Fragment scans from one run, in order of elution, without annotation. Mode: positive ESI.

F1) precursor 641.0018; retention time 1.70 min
246.8977; 756
252.9304; 945
265.9465; 864
282.0255; 756
292.0613; 864
309.0099; 891
378.8503; 702
393.9848; 729
475.4198; 837
483.0962; 810
493.9921; 729
507.0696; 702
510.7249; 756
577.9720; 756
580.6186; 999
602.0211; 918
610.5159; 837
640.9987; 999

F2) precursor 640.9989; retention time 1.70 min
165.9702; 137
197.0044; 183
248.0259; 150
314.1979; 215
331.0133; 163
368.8921; 196
407.0616; 157
415.4152; 144
496.2283; 176
518.0012; 189
521.9205; 144
522.8681; 144
546.3593; 261
603.0226; 157
617.5321; 202
622.0073; 144
628.2437; 144
641.0012; 999

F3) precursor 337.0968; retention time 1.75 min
120.0804; 210
130.0677; 999
172.9541; 193
182.9348; 193
203.0306; 185
206.1233; 344
215.9987; 202
222.0009; 193
222.9430; 176
248.9776; 260
258.8902; 235
261.9310; 244
267.1379; 202
294.8885; 176
303.1334; 328
313.2252; 336
321.3155; 235
331.2141; 311

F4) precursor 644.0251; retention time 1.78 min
120.9906; 302
133.0524; 271
229.1215; 364
273.8996; 375
285.1852; 271
356.4078; 281
395.9390; 281
399.8777; 271
456.0433; 437
477.8666; 364
519.8989; 271
528.6060; 312
586.2861; 489
602.0237; 396
603.0014; 281
615.4332; 343
622.0641; 292
640.9996; 999

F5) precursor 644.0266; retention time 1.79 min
116.0765; 182
120.9896; 190
225.9438; 281
291.0386; 264
296.1124; 264
337.7121; 223
344.3500; 182
352.9643; 198
411.2458; 363
479.4518; 215
495.5058; 231
505.0134; 240
564.3960; 223
589.7811; 273
600.4686; 248
602.0170; 999
640.9932; 718
641.5152; 289

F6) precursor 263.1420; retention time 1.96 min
109.1097; 116
116.0548; 195
116.0737; 896
117.0808; 128
118.0056; 64
120.0852; 703
121.0874; 125
139.0989; 97
147.0603; 61
169.0747; 100
173.0131; 94
207.9817; 70
219.0218; 73
221.9294; 73
222.1716; 64
245.1042; 73
256.8920; 64
263.1422; 999

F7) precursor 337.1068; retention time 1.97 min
120.0820; 64
126.0776; 72
129.1474; 88
136.0620; 53
142.0112; 61
150.1160; 61
176.0744; 80
188.0925; 93
269.1301; 72
277.1394; 58
283.1295; 72
300.8557; 58
303.0283; 74
307.1069; 53
323.6767; 98
331.9335; 77
332.9969; 96
337.1051; 999

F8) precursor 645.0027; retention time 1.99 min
82.0335; 674
259.9118; 899
272.9644; 650
305.1311; 575
346.7664; 650
349.3253; 999
354.1368; 575
361.7709; 599
367.2005; 624
422.6820; 724
482.0104; 624
485.1931; 824
487.0749; 575
499.0873; 624
500.0062; 575
565.3904; 749
603.0143; 599
616.1850; 699

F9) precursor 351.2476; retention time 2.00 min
122.0299; 74
137.1001; 93
145.1333; 84
149.0639; 161
170.9888; 106
173.1368; 96
181.9844; 80
188.0719; 103
194.1145; 84
206.0780; 125
206.1183; 999
231.0983; 87
252.0651; 96
296.0817; 84
310.8790; 84
332.1757; 112
334.1456; 77
351.2514; 270

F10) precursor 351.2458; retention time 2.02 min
86.0642; 57
129.1449; 53
140.0746; 62
145.1052; 49
168.9311; 67
169.1255; 69
198.0793; 64
202.1987; 49
206.1198; 999
207.1209; 194
208.1379; 72
262.1711; 57
276.9866; 57
303.1917; 67
318.0055; 57
327.9503; 53
349.7015; 58
351.2511; 582

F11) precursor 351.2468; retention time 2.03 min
107.0529; 84
128.1095; 76
132.0561; 36
149.0657; 81
164.0768; 34
178.1404; 41
206.0897; 56
206.1192; 999
207.1277; 141
209.0784; 39
270.7642; 37
277.1882; 43
296.7475; 41
318.0170; 55
333.2225; 85
336.9876; 36
339.0346; 38
351.2449; 454

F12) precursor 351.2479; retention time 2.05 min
100.0796; 23
107.0556; 37
120.0826; 21
128.1107; 63
129.1155; 25
149.0627; 44
185.1630; 21
206.1203; 999
207.1214; 146
286.1401; 22
332.2316; 27
341.0072; 24
351.2447; 270

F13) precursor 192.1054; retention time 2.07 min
81.0619; 50
97.1052; 31
100.0768; 38
134.0598; 33
135.0490; 45
145.0676; 43
149.0861; 58
162.9992; 33
165.1047; 41
167.9785; 106
168.9451; 34
168.9742; 41
173.0123; 50
186.9791; 31
188.9852; 51
192.1035; 999

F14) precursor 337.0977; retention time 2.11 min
85.1090; 479
134.0616; 416
140.0339; 541
154.9795; 416
170.0479; 416
190.1116; 458
214.0826; 624
233.1659; 458
263.1263; 479
264.1049; 437
276.8375; 500
278.1867; 458
282.1842; 437
294.0095; 479
310.9087; 562
315.9527; 500
324.9901; 687
335.1463; 999

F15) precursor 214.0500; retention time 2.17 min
84.9665; 119
142.0722; 109
143.0924; 102
143.9986; 99
144.0194; 160
162.0099; 61
167.0164; 109
190.1227; 92
196.0218; 54
214.0475; 999

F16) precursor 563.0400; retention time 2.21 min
227.0663; 34
259.0288; 32
271.0352; 40
293.0143; 999
294.0163; 176
295.0136; 240
311.0219; 44
343.1656; 36
345.0027; 39
357.2251; 35
363.0115; 41
421.9963; 39
439.2091; 44
447.2181; 36
477.1512; 33
520.0565; 34
526.3898; 34
552.2618; 45

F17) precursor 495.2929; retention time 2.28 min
155.1199; 83
202.0914; 62
212.1138; 57
225.0958; 170
249.8106; 59
251.0702; 62
253.0917; 165
293.0841; 66
311.1830; 63
339.1325; 53
350.1732; 143
397.7272; 51
404.9741; 54
408.9886; 63
422.2162; 53
441.0709; 72
466.2669; 100
495.2944; 999

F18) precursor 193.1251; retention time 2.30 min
91.0589; 119
92.0635; 62
93.0755; 108
95.8928; 60
120.0793; 92
131.0892; 179
133.1054; 999
134.1087; 87
135.0301; 62
135.0473; 101
146.0607; 163
151.1173; 76
170.9790; 131
171.9920; 60
173.9115; 60
174.0580; 179
175.1151; 80
193.1243; 571

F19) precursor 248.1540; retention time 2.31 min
84.0850; 69
112.1165; 135
119.0530; 105
120.0614; 62
147.1215; 48
155.1221; 326
197.1331; 59
208.0933; 56
210.0714; 73
212.1805; 96
213.0969; 72
218.1398; 94
225.0918; 655
226.0969; 273
227.1502; 78
229.2055; 356
240.1420; 89
248.1552; 999

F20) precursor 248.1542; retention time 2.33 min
84.0866; 70
91.0599; 93
112.1148; 94
113.0742; 41
119.0531; 85
120.0599; 51
129.1416; 101
155.1216; 380
190.1072; 37
210.0716; 52
212.1771; 53
225.0941; 999
226.0955; 173
227.1499; 56
229.2042; 297
230.2083; 62
239.1047; 67
248.1545; 682

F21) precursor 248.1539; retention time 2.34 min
84.0858; 42
105.0744; 34
112.1148; 53
119.0532; 72
120.0622; 35
129.1425; 34
155.1220; 210
203.2267; 35
210.0691; 39
212.1788; 40
225.0931; 761
226.0976; 131
227.1506; 81
229.2046; 406
230.2056; 63
239.1094; 39
240.1424; 73
248.1537; 999

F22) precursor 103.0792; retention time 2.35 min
75.0366; 69
75.0505; 152
86.0698; 50
87.0486; 82
88.0307; 130
103.0789; 999

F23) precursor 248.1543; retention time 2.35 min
84.0847; 43
101.0752; 28
112.1170; 85
113.0743; 34
115.1078; 35
118.0886; 34
119.0535; 78
129.1431; 41
155.1211; 300
202.1065; 39
210.0686; 41
225.0934; 866
226.0970; 134
227.1508; 95
229.2038; 334
230.2052; 76
240.1440; 50
248.1546; 999

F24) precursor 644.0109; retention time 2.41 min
104.1101; 74
215.1544; 91
226.1272; 65
249.1566; 67
270.0060; 59
293.9695; 63
328.9902; 65
380.1825; 67
396.7611; 67
403.0662; 74
417.4933; 72
421.1253; 65
459.0782; 67
499.0179; 91
552.0181; 57
632.7743; 63
641.0019; 115
644.0089; 999

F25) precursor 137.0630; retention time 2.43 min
91.0598; 34
95.0676; 44
102.9501; 67
122.0381; 228
124.0350; 44
137.0620; 999

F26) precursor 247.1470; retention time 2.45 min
107.0539; 254
112.1181; 260
115.0590; 153
117.0748; 241
121.0299; 211
128.0979; 189
129.1418; 281
155.1207; 972
190.0758; 153
191.0866; 250
202.0806; 235
203.2199; 150
212.1718; 144
229.2020; 999
237.0896; 296
238.1507; 147
239.1070; 217
239.1397; 153

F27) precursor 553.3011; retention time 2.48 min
109.0346; 72
142.0335; 83
171.1544; 75
227.9909; 89
237.9972; 72
262.0467; 92
267.1037; 83
278.8812; 72
295.0231; 86
296.1219; 72
369.7104; 72
391.0081; 86
419.0720; 75
438.7278; 72
450.8976; 72
456.6677; 86
530.8035; 86
553.3024; 999

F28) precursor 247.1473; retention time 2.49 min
84.0859; 183
114.1009; 160
121.0315; 224
128.0992; 186
129.1437; 317
137.1048; 270
153.0709; 197
155.1209; 999
156.1242; 157
193.0657; 157
203.2253; 163
209.0993; 177
229.2033; 906
230.2114; 145
237.0914; 758
238.0988; 302
238.1586; 203
239.1384; 378

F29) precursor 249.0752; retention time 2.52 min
121.0647; 59
158.9999; 55
167.0698; 45
179.0805; 43
195.0210; 43
195.0466; 53
209.0964; 49
224.2128; 96
226.0358; 68
226.0921; 45
227.0428; 57
228.0808; 45
229.2057; 152
237.0878; 78
239.1758; 47
240.1335; 86
241.1678; 76
249.0741; 999

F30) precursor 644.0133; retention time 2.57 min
129.1102; 55
187.1169; 75
238.9218; 57
283.1401; 69
284.0584; 69
285.0266; 69
296.9078; 57
304.2523; 57
310.2398; 65
433.1376; 59
442.2035; 59
502.1633; 57
513.2438; 69
528.1938; 71
602.0337; 100
637.9470; 59
641.0005; 206
644.0096; 999

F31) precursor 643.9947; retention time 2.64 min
169.0505; 380
193.0973; 394
223.9896; 689
227.0966; 436
346.8882; 422
347.1555; 408
380.1286; 408
383.8973; 535
386.9446; 422
391.0032; 408
427.8729; 450
469.0594; 521
486.3802; 549
494.3033; 408
531.5302; 408
575.3989; 478
602.0172; 535
641.5031; 999

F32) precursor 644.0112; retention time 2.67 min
185.0142; 84
190.0143; 88
199.9355; 91
237.0893; 91
252.9273; 81
320.1334; 111
341.1289; 81
450.0475; 108
453.1978; 84
463.9910; 98
511.2675; 91
527.0507; 101
534.3531; 98
597.5890; 128
641.0108; 128
642.2924; 88
642.4890; 105
644.0102; 999

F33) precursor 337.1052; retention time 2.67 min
86.1034; 122
101.0660; 60
116.0462; 76
120.0854; 98
124.9947; 79
158.0124; 76
164.0721; 72
168.1098; 57
176.1100; 74
188.0989; 72
206.1195; 98
271.0076; 76
301.0360; 65
311.8481; 122
321.2024; 60
331.1057; 65
333.0945; 143
337.1057; 999

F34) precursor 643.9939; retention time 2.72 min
156.0414; 402
179.0349; 415
216.9193; 532
229.0358; 389
235.0437; 337
257.9624; 428
277.1326; 389
278.0799; 428
303.0168; 441
332.9239; 415
395.1111; 337
399.1566; 337
445.9038; 402
529.5017; 428
541.1074; 415
569.7214; 428
640.9973; 999
641.5253; 623

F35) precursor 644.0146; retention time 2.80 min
187.0602; 64
399.9942; 65
479.0550; 69
482.0889; 89
502.9489; 60
518.1236; 60
533.1221; 54
540.1218; 62
575.6970; 55
577.5054; 60
590.3430; 54
595.0851; 54
602.0253; 89
622.0326; 72
631.2332; 65
640.9863; 104
642.3858; 138
644.0093; 999

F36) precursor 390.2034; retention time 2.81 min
162.0961; 333
180.1096; 163
193.1089; 186
205.1013; 110
208.1004; 514
234.1107; 97
238.1036; 315
250.1121; 129
266.0613; 102
267.1366; 999
268.1334; 100
342.1059; 118
347.1743; 89
367.0428; 89
367.8832; 89
369.0237; 142
388.1040; 152
390.1990; 501

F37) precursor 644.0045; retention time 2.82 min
142.9974; 62
157.9154; 71
159.1190; 85
164.0994; 67
240.0184; 62
303.0644; 74
343.1657; 74
376.0520; 65
384.1469; 74
512.0529; 74
514.3159; 80
520.0502; 74
521.8385; 114
554.1398; 67
596.0103; 71
602.0176; 185
641.0068; 127
644.0082; 999

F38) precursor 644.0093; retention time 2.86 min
130.0979; 77
201.0266; 79
348.1173; 97
391.0138; 82
396.1365; 82
436.0658; 90
457.6650; 77
475.0522; 74
500.5493; 85
505.1533; 77
508.2225; 87
561.1057; 90
576.2789; 74
602.0764; 74
607.2501; 113
625.1113; 82
641.0038; 115
644.0099; 999

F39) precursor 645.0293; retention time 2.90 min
142.0667; 529
208.0777; 529
216.1049; 509
303.1669; 509
330.0753; 646
358.1078; 646
402.1249; 666
455.0504; 548
456.6672; 764
474.8870; 666
489.4949; 783
504.5383; 607
509.9283; 529
560.4227; 823
574.7117; 588
641.4967; 705
642.1680; 666
645.0211; 999

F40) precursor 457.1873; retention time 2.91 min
115.0870; 132
131.0343; 94
164.0727; 108
177.1431; 108
200.0914; 148
202.0776; 118
235.9342; 92
308.0741; 94
308.2109; 105
314.0945; 105
323.0908; 108
332.0995; 999
333.1008; 156
351.0866; 127
355.0787; 97
368.9774; 92
414.1972; 113
439.1843; 183

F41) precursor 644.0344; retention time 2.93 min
88.0423; 708
137.0605; 604
187.0726; 583
310.0341; 687
316.1715; 645
348.0335; 562
357.2287; 937
363.2230; 625
410.8080; 625
472.7629; 583
530.0593; 604
550.7141; 999
551.9224; 874
599.8232; 832
602.0322; 728
605.7864; 625
608.9100; 604
641.9911; 708

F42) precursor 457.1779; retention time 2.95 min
86.1008; 77
164.0744; 112
173.1378; 51
197.1387; 61
201.0578; 50
218.2587; 50
229.0557; 53
242.1409; 77
308.0343; 53
314.0820; 69
323.0561; 55
328.1261; 53
332.0983; 999
333.1049; 207
337.1610; 53
351.0959; 59
426.7817; 53
435.1885; 51

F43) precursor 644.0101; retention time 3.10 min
212.0339; 79
235.1600; 76
250.8550; 74
360.9188; 118
380.9009; 66
390.0042; 66
412.2144; 93
437.1263; 74
463.2288; 89
475.1746; 84
539.2345; 71
547.1756; 69
552.0436; 101
561.2708; 69
578.0517; 71
631.0093; 74
641.0064; 145
644.0118; 999

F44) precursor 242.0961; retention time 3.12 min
110.1068; 88
122.0433; 82
131.1239; 72
137.0625; 429
138.0683; 168
160.9950; 112
174.0460; 131
179.0043; 139
185.0470; 90
197.0152; 71
205.0663; 102
211.0788; 78
214.0524; 78
215.0232; 231
222.0728; 123
229.0890; 116
238.0197; 74
242.0954; 999

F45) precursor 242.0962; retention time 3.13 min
91.0498; 63
122.0423; 63
134.0163; 70
137.0629; 441
138.0623; 61
140.0369; 61
147.1169; 63
160.9947; 150
179.0065; 121
194.0348; 63
205.0850; 90
214.0669; 114
217.0945; 68
220.0020; 68
222.0799; 131
229.0854; 75
238.0214; 129
242.0944; 999

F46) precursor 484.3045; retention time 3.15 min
115.9646; 101
120.0873; 124
136.0878; 98
156.0786; 256
186.0046; 101
244.9317; 104
246.8828; 108
259.9987; 101
267.0591; 158
269.0284; 104
287.9530; 94
311.2314; 101
333.1098; 175
414.3594; 111
438.3003; 209
466.9718; 118
482.2862; 276
484.3019; 999

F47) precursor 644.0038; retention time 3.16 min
107.0896; 577
172.0789; 621
199.1874; 577
203.0859; 599
300.1590; 644
371.1361; 577
373.9775; 732
421.6619; 621
457.2019; 599
481.1571; 732
515.4149; 799
524.4933; 710
547.7753; 821
582.0125; 755
587.1615; 688
640.9869; 755
641.2986; 644
641.4941; 999

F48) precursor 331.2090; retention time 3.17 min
122.1104; 94
148.0540; 137
158.0620; 75
164.0986; 114
189.2091; 68
204.0033; 75
253.2015; 81
264.1181; 98
267.0553; 101
294.9732; 101
295.2403; 72
309.0024; 75
312.2574; 75
314.9682; 75
319.8672; 91
323.2195; 75
329.1903; 283
331.2102; 999

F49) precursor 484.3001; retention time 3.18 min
137.0881; 88
149.1376; 75
156.0791; 184
170.0840; 80
182.1190; 78
215.0953; 83
242.1651; 101
275.1884; 75
284.9569; 78
288.2702; 85
342.1407; 75
344.3283; 98
359.0663; 80
396.4737; 91
432.3288; 75
441.1992; 80
442.1731; 78
484.3038; 999

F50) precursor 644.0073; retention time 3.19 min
124.0944; 81
162.0659; 64
186.9677; 64
240.1303; 121
241.0127; 64
265.1086; 74
304.0427; 76
307.1717; 69
323.9043; 71
469.0858; 76
522.1089; 78
523.2056; 67
555.1020; 76
602.0197; 67
623.0438; 69
641.0071; 152
641.5088; 150
644.0092; 999

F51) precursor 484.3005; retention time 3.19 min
110.0751; 175
156.0836; 61
187.1520; 55
189.0173; 61
192.0748; 64
267.0509; 55
279.2303; 81
318.8835; 70
321.0559; 59
334.1462; 51
348.0611; 64
354.8510; 57
361.1872; 61
400.9890; 51
420.0057; 55
438.2980; 118
439.2170; 59
484.2981; 999

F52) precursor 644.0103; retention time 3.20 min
175.0657; 80
185.1345; 69
289.0497; 85
297.1479; 75
322.0321; 69
349.9877; 69
355.1083; 77
357.9535; 109
385.2063; 85
421.4138; 75
463.5662; 104
480.1559; 72
501.4335; 109
507.2079; 96
510.6582; 72
517.9880; 85
527.0521; 83
644.0099; 999

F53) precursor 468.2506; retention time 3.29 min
147.1159; 85
162.0990; 71
168.1003; 96
189.0152; 75
197.1026; 113
227.0618; 75
243.1382; 82
258.1258; 68
271.1564; 71
285.1644; 251
303.1809; 80
343.1412; 82
344.1739; 999
344.9824; 85
379.0723; 73
449.1395; 71
466.3007; 99
468.2490; 392

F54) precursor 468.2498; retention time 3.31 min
269.1301; 127
270.1383; 116
271.1377; 113
280.1465; 86
285.1603; 490
311.1593; 97
337.0965; 83
343.1666; 99
344.1711; 703
345.1760; 345
403.7854; 113
441.3865; 104
459.2356; 83
465.1911; 90
466.0421; 86
466.2297; 217
466.3069; 102
468.2497; 999

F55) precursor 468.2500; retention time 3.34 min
136.0889; 52
145.0356; 60
156.0796; 94
224.1316; 60
225.1394; 109
226.1456; 61
242.1117; 49
264.0663; 48
271.1441; 51
285.1583; 154
324.6913; 48
343.1707; 200
344.1735; 999
345.1801; 258
420.2920; 60
448.5067; 51
466.2284; 117
468.2528; 521

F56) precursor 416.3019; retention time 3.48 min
125.0614; 93
130.0636; 90
139.1128; 90
159.1203; 123
164.0788; 176
183.9751; 90
217.0941; 100
221.1109; 103
264.0519; 107
271.0516; 90
294.1343; 107
297.2234; 90
317.8065; 117
326.4034; 140
333.2209; 100
386.7208; 90
387.1778; 93
416.3008; 999

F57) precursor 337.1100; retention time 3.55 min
86.1046; 612
143.0525; 371
174.9058; 403
192.1053; 371
197.0418; 451
207.0334; 612
231.1357; 371
251.0940; 403
269.1097; 677
280.0231; 580
287.1219; 451
293.8951; 403
299.0923; 483
302.1620; 677
303.1334; 419
315.1082; 999
319.2024; 419
335.1083; 500

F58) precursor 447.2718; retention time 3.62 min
128.1178; 43
151.0243; 49
226.0954; 61
238.0743; 47
279.0905; 64
280.7639; 53
282.2405; 41
287.2157; 64
290.9782; 46
291.1467; 53
359.2433; 53
405.2073; 46
412.2785; 44
412.2965; 47
430.3212; 60
432.2487; 76
433.2276; 49
447.2703; 999

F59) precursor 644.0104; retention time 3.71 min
175.1102; 66
262.1627; 71
324.0540; 71
359.1278; 71
435.3504; 91
449.0441; 68
456.8524; 68
476.2912; 66
484.9743; 79
494.6982; 91
505.3815; 81
528.2656; 81
550.7365; 74
589.4944; 104
602.0178; 81
603.0155; 91
641.2646; 76
644.0126; 999

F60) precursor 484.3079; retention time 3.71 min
99.9927; 95
137.0693; 74
169.1230; 90
194.8190; 84
195.0881; 71
197.1498; 84
208.8994; 111
215.1482; 74
233.2159; 97
238.1067; 71
339.2220; 206
342.2841; 74
351.1124; 87
372.4608; 84
377.1135; 79
467.1694; 74
482.1989; 84
484.3020; 999

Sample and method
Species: Homo sapiens
MS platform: impact
Method: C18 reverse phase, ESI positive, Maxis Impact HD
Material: feces
Extract: ethanol-water (9:1)
Time: day 6
Clinical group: healthy
Project: Malawi Legume Study
